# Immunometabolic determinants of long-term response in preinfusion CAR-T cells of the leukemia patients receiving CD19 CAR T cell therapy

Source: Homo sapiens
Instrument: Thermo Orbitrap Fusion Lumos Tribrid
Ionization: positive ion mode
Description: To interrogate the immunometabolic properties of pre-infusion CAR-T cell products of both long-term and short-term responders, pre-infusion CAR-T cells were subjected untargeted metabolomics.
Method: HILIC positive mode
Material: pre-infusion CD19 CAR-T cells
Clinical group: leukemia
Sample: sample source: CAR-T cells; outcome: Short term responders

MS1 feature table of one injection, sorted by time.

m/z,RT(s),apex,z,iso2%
389.092,364,4.4e5,1,46
283.031,364,4.4e5,-,-
408.180,364,4.3e5,1,-
265.058,364,4.0e5,-,-
393.101,364,2.9e5,-,-
269.012,364,2.4e5,-,-
358.031,364,2.2e5,-,-
285.026,364,2.1e5,-,-
106.086,364,2.1e5,-,-
229.004,364,2.0e5,-,-
528.199,364,1.9e5,-,-
122.068,364,1.9e5,-,-
293.057,364,1.7e5,-,-
103.054,364,1.5e5,-,-
537.202,364,1.5e5,-,-
351.015,364,1.4e5,-,-
581.165,364,1.3e5,-,-
225.216,364,1.3e5,-,-
198.087,364,1.3e5,-,-
481.121,364,1.1e5,-,-
137.071,364,9.9e4,-,-
252.020,364,7.7e5,1,-
411.074,364,6.0e5,1,38
333.079,364,2.9e5,-,-
287.040,364,2.9e5,-,-
103.050,364,2.9e5,-,-
310.979,364,2.2e5,-,-
247.094,364,1.6e5,-,-
457.077,364,1.4e5,-,-
182.081,364,1.3e5,-,-
466.233,364,1.3e5,-,-
364.142,364,1.2e5,-,-
141.983,364,1.2e5,-,-
154.086,364,1.1e5,-,-
169.167,364,1.1e5,-,-
307.085,364,9.7e4,-,-
228.020,365,5.1e5,-,-
189.072,365,1.9e5,-,-
91.054,365,1.7e5,-,-
249.080,365,1.2e5,-,-
